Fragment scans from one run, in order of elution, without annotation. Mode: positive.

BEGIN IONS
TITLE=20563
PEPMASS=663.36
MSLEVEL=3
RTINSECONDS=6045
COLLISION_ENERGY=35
495.171 53
551.349 574
607.314 999
END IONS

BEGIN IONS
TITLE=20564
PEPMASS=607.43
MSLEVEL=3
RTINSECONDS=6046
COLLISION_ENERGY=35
343.291 20
495.390 306
551.226 999
END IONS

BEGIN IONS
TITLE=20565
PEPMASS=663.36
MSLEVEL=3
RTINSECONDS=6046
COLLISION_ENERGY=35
495.429 24
551.309 191
607.369 999
661.550 23
END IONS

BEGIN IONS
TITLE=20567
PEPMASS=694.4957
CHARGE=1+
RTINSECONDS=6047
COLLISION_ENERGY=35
607.403 73
663.356 999
END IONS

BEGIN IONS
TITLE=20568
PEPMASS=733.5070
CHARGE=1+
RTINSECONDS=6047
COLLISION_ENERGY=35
568.280 83
573.216 84
581.160 78
611.384 401
612.223 574
653.806 67
691.584 64
699.608 160
715.357 652
716.251 999
END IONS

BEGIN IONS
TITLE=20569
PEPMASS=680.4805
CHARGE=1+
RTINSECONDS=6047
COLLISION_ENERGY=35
350.819 180
354.363 160
364.996 376
390.113 160
585.690 102
589.308 190
593.209 559
597.841 92
622.876 169
649.937 999
END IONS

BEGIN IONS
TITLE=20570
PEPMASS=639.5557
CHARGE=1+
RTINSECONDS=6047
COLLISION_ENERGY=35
371.278 999
373.133 304
389.325 519
406.306 534
407.009 274
411.402 190
453.286 419
467.811 210
621.711 919
622.571 257
END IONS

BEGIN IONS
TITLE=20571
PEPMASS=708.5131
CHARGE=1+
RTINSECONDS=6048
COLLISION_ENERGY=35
607.500 133
663.362 999
677.071 21
END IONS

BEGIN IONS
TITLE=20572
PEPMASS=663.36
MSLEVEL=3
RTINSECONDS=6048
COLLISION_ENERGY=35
495.439 47
551.311 455
607.296 999
END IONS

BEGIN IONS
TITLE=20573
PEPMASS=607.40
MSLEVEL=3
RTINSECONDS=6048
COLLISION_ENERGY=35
495.562 356
551.411 999
END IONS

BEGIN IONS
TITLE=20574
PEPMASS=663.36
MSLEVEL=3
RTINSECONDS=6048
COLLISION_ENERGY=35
397.349 64
495.474 132
551.488 391
607.341 999
END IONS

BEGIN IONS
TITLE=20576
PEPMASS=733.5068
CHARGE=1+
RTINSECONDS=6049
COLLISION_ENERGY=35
250.771 155
506.897 177
508.170 196
579.251 45
597.555 114
612.441 907
715.215 495
716.250 999
END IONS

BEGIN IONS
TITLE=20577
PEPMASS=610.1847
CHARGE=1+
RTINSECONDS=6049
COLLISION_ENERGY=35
251.074 38
267.172 139
281.150 57
339.090 21
355.060 999
371.009 62
591.901 56
592.830 22
END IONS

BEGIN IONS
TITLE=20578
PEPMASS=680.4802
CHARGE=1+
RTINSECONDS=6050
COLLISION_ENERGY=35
388.689 250
428.847 112
471.251 143
476.237 122
513.511 124
585.249 266
611.069 108
613.702 113
663.453 999
664.464 274
END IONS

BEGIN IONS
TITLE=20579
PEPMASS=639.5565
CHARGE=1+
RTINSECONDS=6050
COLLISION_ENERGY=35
313.298 79
371.315 80
375.383 172
387.289 156
507.342 257
511.428 88
608.205 119
611.678 334
612.675 103
621.564 999
END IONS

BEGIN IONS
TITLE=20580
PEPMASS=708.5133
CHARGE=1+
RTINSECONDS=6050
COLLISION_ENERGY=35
410.260 27
607.343 34
663.339 999
677.545 53
END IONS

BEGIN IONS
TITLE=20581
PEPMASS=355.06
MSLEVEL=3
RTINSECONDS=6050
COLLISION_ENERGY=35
267.105 999
END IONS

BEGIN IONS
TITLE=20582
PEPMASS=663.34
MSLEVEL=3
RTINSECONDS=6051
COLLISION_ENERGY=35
495.384 96
551.412 498
607.410 999
END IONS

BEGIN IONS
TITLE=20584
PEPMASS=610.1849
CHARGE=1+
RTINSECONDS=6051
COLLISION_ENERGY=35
221.104 54
266.913 95
281.146 54
285.032 33
355.143 999
371.153 68
488.896 20
565.715 48
END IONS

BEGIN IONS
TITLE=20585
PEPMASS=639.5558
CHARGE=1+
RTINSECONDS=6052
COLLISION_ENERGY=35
341.198 100
369.303 160
371.219 179
383.367 61
389.187 344
406.931 142
567.259 76
611.562 197
621.498 999
622.325 113
END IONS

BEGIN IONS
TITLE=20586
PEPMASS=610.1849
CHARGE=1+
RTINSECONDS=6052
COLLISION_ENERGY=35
220.810 56
251.139 32
266.938 250
281.099 70
282.250 76
355.085 999
356.047 500
564.247 38
575.605 35
592.358 56
END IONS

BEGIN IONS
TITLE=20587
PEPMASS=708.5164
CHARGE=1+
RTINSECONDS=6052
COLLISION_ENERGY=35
607.369 196
663.320 999
677.366 27
690.593 27
691.374 20
END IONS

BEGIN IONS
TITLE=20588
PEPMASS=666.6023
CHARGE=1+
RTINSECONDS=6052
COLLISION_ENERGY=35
227.215 31
497.747 224
503.432 31
554.072 359
610.364 999
617.753 225
648.557 34
END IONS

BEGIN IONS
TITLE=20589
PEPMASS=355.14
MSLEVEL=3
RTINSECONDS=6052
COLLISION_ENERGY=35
267.092 999
268.721 36
285.050 181
308.148 32
339.083 61
END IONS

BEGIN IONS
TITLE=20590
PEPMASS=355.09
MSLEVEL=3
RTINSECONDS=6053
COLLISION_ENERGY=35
267.090 999
268.112 25
285.012 40
307.876 29
339.243 58
END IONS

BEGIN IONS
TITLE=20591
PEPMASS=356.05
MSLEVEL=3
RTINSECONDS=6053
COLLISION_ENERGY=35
267.460 530
268.082 999
269.224 37
285.091 149
285.949 109
340.261 56
END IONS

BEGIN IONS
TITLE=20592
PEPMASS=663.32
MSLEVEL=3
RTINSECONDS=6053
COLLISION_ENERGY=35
495.325 175
551.422 764
607.396 999
END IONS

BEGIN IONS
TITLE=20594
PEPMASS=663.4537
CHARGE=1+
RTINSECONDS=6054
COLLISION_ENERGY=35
495.262 23
496.279 37
551.313 156
552.418 441
607.528 239
608.449 999
END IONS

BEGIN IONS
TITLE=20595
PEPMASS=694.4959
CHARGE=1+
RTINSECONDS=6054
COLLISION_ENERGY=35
607.593 24
608.429 47
663.606 108
664.456 999
END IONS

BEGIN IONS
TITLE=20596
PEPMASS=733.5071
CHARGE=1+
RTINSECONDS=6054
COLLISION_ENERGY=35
251.791 634
325.343 488
373.200 351
399.487 390
427.286 533
477.104 262
612.453 270
661.986 332
716.176 999
717.190 800
END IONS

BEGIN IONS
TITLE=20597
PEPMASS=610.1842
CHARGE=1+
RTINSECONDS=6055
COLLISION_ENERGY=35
221.144 26
267.111 177
281.027 93
339.256 56
355.152 999
370.888 40
415.161 26
489.203 25
576.816 34
591.534 90
END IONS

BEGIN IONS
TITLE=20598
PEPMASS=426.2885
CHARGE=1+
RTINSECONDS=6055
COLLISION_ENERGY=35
187.163 64
263.075 56
357.002 235
365.995 57
372.235 62
373.357 117
376.907 113
381.224 84
408.154 999
408.834 196
END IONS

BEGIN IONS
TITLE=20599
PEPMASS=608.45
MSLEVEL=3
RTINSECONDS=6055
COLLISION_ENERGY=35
495.050 45
496.490 111
551.402 102
552.364 999
END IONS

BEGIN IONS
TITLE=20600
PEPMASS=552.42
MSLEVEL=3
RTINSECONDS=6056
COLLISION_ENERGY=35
397.154 32
496.310 999
END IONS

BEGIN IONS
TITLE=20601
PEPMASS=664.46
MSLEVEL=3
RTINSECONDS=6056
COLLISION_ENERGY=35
496.304 35
551.320 148
552.307 601
607.491 97
608.384 999
END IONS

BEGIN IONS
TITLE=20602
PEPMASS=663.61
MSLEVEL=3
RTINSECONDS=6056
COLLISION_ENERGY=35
297.037 127
377.680 124
462.160 56
495.202 63
522.316 149
551.400 260
585.555 70
607.422 999
END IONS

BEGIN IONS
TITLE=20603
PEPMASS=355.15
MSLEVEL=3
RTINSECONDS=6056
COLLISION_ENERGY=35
267.135 999
284.998 101
307.832 49
339.221 42
END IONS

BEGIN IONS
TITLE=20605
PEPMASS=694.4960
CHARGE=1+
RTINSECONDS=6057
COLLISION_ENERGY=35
608.243 57
663.270 57
664.452 999
END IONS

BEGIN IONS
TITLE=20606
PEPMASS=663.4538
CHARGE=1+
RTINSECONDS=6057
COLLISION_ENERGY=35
495.301 27
496.453 22
551.401 170
552.292 388
607.442 142
608.455 999
END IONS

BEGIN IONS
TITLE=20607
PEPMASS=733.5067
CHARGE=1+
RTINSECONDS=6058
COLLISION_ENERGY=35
227.271 89
328.966 31
565.309 54
611.087 365
611.861 288
677.723 104
706.858 156
716.942 999
END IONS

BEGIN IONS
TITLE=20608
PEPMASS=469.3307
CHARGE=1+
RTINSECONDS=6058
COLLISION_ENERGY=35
156.133 45
226.892 45
273.134 65
315.323 47
337.282 101
355.177 60
405.437 133
415.356 131
433.338 772
451.300 999
END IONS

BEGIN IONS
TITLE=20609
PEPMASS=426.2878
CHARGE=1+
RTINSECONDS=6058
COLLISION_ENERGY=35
163.113 76
199.117 132
281.226 197
295.249 71
390.689 200
395.121 51
398.113 164
407.985 999
408.887 260
411.211 58
END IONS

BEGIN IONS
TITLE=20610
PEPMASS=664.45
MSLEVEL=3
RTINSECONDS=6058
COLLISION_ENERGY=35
496.347 86
551.484 59
552.374 304
608.266 999
END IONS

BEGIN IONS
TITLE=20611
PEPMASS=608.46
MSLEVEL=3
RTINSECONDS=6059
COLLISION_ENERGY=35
495.239 55
496.411 258
551.568 262
552.317 999
END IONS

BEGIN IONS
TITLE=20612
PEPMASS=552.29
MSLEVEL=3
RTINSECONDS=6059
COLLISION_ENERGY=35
495.454 282
496.347 999
END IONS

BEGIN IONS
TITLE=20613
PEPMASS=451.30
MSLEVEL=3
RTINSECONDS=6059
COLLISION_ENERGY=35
219.273 160
227.154 54
241.408 150
311.559 111
335.132 123
355.264 122
365.679 89
387.675 153
415.450 179
433.452 999
END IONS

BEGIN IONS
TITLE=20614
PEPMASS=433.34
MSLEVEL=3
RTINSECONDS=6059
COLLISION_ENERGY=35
179.099 143
227.234 188
235.310 133
241.094 276
297.335 134
319.479 172
337.294 395
377.529 203
397.300 211
415.513 999
END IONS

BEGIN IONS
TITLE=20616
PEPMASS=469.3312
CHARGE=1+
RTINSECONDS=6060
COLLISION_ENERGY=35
184.936 29
205.049 27
239.134 38
311.212 52
323.331 28
333.081 46
415.333 339
433.421 999
437.290 42
451.342 899
END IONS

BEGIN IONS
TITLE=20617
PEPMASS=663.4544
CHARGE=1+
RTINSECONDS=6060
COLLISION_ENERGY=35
495.257 27
496.395 35
551.344 179
552.291 434
607.439 300
608.479 999
END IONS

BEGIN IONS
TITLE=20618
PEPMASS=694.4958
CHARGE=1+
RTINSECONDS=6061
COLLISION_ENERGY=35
608.526 54
664.390 999
END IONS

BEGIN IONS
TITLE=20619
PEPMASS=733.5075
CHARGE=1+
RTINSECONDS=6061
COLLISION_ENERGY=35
208.998 146
222.228 248
246.983 300
283.344 268
478.395 380
613.346 229
681.302 494
698.245 599
704.018 260
717.524 999
END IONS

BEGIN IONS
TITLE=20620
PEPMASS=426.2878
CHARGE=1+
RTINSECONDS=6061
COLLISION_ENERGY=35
173.015 94
229.002 384
263.326 270
311.811 188
339.232 819
369.129 264
377.313 302
385.020 85
408.107 999
409.356 89
END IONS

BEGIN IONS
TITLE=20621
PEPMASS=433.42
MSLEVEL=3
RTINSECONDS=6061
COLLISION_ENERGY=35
175.130 57
215.196 115
275.360 90
311.418 83
333.265 70
337.329 284
391.502 87
397.499 57
405.576 146
415.429 999
END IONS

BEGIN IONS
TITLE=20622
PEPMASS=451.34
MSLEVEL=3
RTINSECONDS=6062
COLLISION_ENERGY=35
241.397 49
299.282 44
337.221 55
351.173 63
375.470 59
377.268 63
391.790 39
415.489 128
423.271 39
433.321 999
END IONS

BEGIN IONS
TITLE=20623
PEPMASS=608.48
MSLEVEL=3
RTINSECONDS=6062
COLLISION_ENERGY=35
495.270 85
496.397 220
550.874 33
552.228 999
END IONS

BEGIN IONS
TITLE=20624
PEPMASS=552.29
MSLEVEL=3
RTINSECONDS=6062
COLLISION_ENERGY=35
495.188 141
496.339 999
END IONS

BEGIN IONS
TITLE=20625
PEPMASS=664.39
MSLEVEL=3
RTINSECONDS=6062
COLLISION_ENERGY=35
496.292 45
551.289 115
552.352 375
607.765 280
608.503 999
END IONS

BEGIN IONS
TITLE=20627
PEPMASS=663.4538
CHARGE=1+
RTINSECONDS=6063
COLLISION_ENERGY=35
495.364 50
551.427 464
607.325 999
END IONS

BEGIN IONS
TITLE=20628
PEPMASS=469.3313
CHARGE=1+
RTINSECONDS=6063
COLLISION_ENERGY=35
217.014 39
311.296 30
313.330 50
385.124 34
405.464 47
415.461 129
423.245 29
432.790 40
433.400 659
451.416 999
END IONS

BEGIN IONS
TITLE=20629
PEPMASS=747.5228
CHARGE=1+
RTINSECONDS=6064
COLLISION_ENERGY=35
348.379 25
557.160 23
608.292 75
663.384 94
664.450 999
681.479 29
731.647 27
END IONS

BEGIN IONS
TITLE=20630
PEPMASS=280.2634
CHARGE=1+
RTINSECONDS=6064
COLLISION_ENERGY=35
141.928 22
165.153 31
170.150 27
179.156 24
184.055 33
189.030 27
210.239 27
245.212 376
249.015 85
263.183 999
END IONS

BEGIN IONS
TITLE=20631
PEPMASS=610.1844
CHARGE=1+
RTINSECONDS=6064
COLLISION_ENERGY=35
221.101 49
266.995 63
268.159 74
281.088 98
355.125 999
356.161 657
414.981 45
578.083 159
592.226 141
593.524 68
END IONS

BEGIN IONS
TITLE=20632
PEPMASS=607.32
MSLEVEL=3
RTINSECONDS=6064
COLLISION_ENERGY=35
495.262 344
551.328 999
END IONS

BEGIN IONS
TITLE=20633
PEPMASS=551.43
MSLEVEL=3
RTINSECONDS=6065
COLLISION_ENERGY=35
495.344 999
END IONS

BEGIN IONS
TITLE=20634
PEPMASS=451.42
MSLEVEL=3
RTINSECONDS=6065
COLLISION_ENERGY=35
181.308 89
197.196 153
221.333 84
245.445 90
309.297 92
313.679 86
377.348 117
405.393 100
415.383 117
433.370 999
END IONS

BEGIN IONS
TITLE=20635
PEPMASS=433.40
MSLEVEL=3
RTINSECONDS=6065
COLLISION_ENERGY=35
163.049 129
211.221 129
229.095 104
309.570 212
310.203 193
335.365 136
337.568 175
347.262 139
405.362 259
415.547 999
END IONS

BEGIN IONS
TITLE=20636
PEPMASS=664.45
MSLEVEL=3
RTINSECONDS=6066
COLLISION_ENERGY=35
518.045 344
551.182 151
552.259 121
552.887 154
607.352 219
608.510 999
END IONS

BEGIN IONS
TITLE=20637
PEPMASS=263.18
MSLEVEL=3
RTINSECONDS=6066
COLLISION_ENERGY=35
109.101 49
134.971 67
147.002 48
149.117 54
162.945 121
175.072 55
179.156 55
189.237 56
203.346 48
245.277 999
END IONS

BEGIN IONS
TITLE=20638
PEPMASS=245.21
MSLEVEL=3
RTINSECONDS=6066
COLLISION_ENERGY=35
122.944 282
132.905 593
146.979 556
149.163 256
161.083 547
163.079 452
175.204 999
189.240 902
203.225 237
217.261 438
END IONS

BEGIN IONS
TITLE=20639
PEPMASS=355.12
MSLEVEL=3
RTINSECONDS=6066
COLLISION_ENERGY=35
267.101 999
284.583 39
285.265 71
285.894 23
END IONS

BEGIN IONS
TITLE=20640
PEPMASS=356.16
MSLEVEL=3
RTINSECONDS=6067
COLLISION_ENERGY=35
267.023 379
268.126 999
284.935 31
286.013 146
308.946 48
339.963 97
END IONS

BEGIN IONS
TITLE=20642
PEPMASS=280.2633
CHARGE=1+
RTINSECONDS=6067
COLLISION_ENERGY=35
151.056 20
165.182 39
179.105 32
184.161 25
198.189 29
245.195 504
249.049 46
263.138 999
END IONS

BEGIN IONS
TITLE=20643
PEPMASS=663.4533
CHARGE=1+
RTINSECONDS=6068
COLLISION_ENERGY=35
495.429 76
551.337 499
607.354 999
END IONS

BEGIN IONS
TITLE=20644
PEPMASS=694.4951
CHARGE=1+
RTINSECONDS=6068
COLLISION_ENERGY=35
607.487 51
663.371 999
END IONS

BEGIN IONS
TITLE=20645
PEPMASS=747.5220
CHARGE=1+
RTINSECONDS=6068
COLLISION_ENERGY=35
292.035 63
508.516 27
544.758 52
553.367 22
611.039 27
637.549 34
663.388 999
END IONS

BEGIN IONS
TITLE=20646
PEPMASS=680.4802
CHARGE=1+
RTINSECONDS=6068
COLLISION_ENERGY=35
381.355 112
399.852 143
569.587 417
597.862 142
599.444 111
603.245 123
613.864 126
637.526 241
649.323 87
662.568 999
END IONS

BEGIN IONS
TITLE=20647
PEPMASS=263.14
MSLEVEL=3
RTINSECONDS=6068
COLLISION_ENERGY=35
109.057 67
133.030 34
149.130 64
161.219 48
163.163 56
165.235 43
174.911 105
205.169 48
217.168 38
245.253 999
END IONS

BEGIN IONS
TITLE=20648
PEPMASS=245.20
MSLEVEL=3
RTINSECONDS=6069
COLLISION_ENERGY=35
119.136 217
121.146 205
133.122 348
135.142 291
147.112 378
149.044 319
161.108 515
175.159 999
189.177 579
203.139 242
END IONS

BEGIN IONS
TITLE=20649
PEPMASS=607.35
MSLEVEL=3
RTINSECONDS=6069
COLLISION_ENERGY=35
495.323 245
551.275 999
END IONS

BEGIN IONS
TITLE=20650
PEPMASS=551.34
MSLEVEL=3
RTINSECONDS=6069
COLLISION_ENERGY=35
495.308 999
END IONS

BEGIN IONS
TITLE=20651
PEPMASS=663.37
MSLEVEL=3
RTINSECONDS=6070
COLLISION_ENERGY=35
495.475 49
551.317 527
607.317 999
END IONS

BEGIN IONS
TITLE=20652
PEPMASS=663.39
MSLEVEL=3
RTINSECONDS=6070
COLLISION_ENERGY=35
227.148 29
396.141 77
495.059 76
551.224 441
607.317 999
END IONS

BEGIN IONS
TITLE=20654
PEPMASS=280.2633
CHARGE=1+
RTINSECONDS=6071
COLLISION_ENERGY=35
148.962 26
165.135 29
170.153 24
184.186 35
198.229 21
210.209 21
224.214 21
245.197 442
249.146 25
263.182 999
END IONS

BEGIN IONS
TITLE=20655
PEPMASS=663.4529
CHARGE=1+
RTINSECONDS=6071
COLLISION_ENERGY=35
495.347 62
551.323 464
607.338 999
END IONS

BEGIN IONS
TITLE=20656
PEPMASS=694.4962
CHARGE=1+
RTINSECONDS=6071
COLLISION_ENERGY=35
607.397 67
663.427 999
END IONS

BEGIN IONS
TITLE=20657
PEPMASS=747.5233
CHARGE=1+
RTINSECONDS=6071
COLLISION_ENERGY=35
463.669 23
625.503 23
634.546 45
640.059 23
663.392 999
715.447 31
716.325 21
729.295 55
END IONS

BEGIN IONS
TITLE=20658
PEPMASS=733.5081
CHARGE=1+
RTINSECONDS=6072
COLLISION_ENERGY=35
419.079 54
611.295 124
612.294 438
663.067 69
666.280 68
698.203 162
700.393 136
715.206 356
716.250 999
716.862 63
END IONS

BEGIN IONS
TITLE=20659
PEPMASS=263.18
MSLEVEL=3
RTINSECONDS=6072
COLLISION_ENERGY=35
123.089 34
135.088 60
149.052 60
161.172 43
163.196 60
165.172 85
175.157 59
189.054 60
217.087 48
245.211 999
END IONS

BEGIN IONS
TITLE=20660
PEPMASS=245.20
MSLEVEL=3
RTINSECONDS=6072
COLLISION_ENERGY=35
133.113 357
135.058 383
147.075 433
149.119 517
161.054 787
163.117 501
175.111 999
189.198 542
203.014 428
217.082 234
END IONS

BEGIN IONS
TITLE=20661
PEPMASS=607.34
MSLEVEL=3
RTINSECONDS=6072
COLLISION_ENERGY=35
495.368 227
551.350 999
END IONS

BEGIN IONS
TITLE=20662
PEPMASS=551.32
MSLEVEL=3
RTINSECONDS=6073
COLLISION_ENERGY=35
495.418 999
END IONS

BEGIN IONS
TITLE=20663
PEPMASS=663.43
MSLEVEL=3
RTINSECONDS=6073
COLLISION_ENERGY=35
495.293 31
551.325 553
607.337 999
END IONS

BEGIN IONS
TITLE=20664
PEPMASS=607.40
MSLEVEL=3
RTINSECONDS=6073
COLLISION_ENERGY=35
281.310 42
495.296 219
551.367 999
593.133 49
END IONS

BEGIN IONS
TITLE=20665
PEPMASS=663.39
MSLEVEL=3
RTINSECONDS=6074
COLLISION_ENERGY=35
405.062 141
551.393 999
606.710 46
607.561 784
END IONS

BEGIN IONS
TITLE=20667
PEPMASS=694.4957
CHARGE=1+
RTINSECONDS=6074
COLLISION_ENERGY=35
607.397 88
663.357 999
END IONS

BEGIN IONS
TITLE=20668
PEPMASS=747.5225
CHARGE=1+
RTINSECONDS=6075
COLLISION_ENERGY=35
242.245 44
247.054 65
479.814 38
607.328 45
663.521 999
703.639 42
705.143 79
729.021 78
730.428 45
731.656 61
END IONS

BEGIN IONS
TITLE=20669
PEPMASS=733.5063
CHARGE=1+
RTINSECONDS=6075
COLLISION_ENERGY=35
236.936 213
287.125 106
434.313 317
553.607 283
611.068 110
612.233 795
666.560 311
677.547 95
687.225 124
716.006 999
END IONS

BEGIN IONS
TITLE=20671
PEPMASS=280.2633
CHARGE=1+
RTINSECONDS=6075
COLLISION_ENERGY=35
179.093 22
245.187 35
246.293 398
250.033 28
263.201 68
264.258 999
END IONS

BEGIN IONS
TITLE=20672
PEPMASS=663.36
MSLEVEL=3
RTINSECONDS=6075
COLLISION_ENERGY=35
495.335 46
551.260 395
607.402 999
END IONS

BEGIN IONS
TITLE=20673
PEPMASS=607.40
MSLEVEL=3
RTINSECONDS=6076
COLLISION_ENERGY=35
495.338 448
551.303 999
END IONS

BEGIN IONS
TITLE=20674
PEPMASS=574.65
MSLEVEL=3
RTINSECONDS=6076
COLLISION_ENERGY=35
259.354 197
304.379 315
322.332 999
395.291 87
476.110 118
558.772 541
END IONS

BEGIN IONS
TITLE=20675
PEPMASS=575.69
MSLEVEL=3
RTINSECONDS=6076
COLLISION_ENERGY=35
559.831 999
END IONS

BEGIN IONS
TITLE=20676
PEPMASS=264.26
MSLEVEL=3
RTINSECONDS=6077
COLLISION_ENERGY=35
80.965 154
90.968 53
109.023 96
112.307 88
113.066 54
137.935 72
164.130 49
175.920 73
195.202 129
246.331 999
END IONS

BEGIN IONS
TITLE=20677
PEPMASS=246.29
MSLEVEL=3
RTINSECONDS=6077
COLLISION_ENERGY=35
94.976 307
147.039 375
162.106 433
164.108 348
176.235 600
177.154 439
178.393 257
186.894 999
204.383 261
217.966 267
END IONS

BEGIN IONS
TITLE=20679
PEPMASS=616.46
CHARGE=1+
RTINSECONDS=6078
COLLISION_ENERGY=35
189.193 50
430.381 102
454.292 110
475.306 228
526.189 68
557.728 112
562.542 399
580.508 280
598.287 999
599.532 246
END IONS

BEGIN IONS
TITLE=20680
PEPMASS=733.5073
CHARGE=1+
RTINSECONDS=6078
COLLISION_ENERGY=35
329.352 91
504.383 107
611.212 123
612.302 965
659.843 87
670.871 92
714.164 136
714.935 193
715.863 999
716.557 156
END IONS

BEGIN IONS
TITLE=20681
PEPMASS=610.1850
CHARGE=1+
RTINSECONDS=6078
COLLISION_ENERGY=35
189.019 29
234.162 41
267.112 150
281.074 70
346.032 29
355.144 999
414.926 49
537.642 51
591.559 71
592.698 54
END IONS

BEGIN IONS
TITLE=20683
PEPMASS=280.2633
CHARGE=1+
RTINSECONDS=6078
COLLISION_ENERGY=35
135.969 24
176.177 28
180.135 25
185.109 21
197.187 26
211.147 31
249.790 34
263.205 108
264.232 999
END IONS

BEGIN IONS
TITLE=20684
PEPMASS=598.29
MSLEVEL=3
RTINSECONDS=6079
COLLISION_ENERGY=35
580.219 999
581.353 565
END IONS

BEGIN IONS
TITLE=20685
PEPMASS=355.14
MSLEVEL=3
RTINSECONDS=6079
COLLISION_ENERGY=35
267.080 999
284.874 117
308.070 52
END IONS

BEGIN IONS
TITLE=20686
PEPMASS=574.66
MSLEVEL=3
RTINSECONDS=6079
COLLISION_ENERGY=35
224.158 188
312.476 265
322.415 326
366.429 212
367.255 131
474.561 166
481.421 187
540.195 159
558.805 999
559.548 169
END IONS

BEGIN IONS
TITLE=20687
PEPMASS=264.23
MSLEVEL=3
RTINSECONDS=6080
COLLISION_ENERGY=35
95.957 61
133.987 108
136.198 48
136.882 84
148.157 49
176.061 86
191.986 85
204.023 45
246.227 999
248.966 166
END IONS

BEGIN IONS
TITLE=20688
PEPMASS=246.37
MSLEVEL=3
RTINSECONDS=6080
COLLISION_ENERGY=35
107.109 212
150.021 321
161.349 273
162.040 999
164.078 343
176.100 515
177.984 224
189.179 860
190.101 544
204.415 467
END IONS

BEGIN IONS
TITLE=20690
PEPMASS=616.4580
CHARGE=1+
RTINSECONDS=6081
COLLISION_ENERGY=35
314.304 102
343.143 70
373.104 70
518.355 108
562.428 119
570.358 123
575.905 74
580.278 999
581.059 121
598.195 979
END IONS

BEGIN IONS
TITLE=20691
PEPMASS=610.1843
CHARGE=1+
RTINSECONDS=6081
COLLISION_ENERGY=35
221.033 49
267.150 124
281.066 102
327.273 23
355.131 999
370.972 100
573.373 24
576.916 78
591.458 127
592.533 47
END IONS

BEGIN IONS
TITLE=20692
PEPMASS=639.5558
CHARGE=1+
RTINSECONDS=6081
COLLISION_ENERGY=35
336.891 206
369.248 306
389.202 393
525.726 198
538.916 270
583.370 238
590.715 205
603.306 599
611.435 787
621.587 999
END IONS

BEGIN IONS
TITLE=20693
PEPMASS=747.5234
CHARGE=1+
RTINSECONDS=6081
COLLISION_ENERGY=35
296.095 201
414.433 88
508.156 259
509.440 82
605.320 229
664.012 264
664.676 999
675.778 190
681.769 72
706.027 99
END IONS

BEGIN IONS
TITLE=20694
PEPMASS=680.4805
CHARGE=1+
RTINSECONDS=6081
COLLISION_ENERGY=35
283.208 241
288.327 999
466.737 133
483.242 403
541.272 640
572.581 654
633.591 546
647.827 249
649.478 974
663.276 223
END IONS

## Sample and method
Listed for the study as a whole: food metagenome, blank sample
Instrument: LTQ-FT (Thermo Fisher Scientific)
Sample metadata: food: Honey; organism: food metagenome
Data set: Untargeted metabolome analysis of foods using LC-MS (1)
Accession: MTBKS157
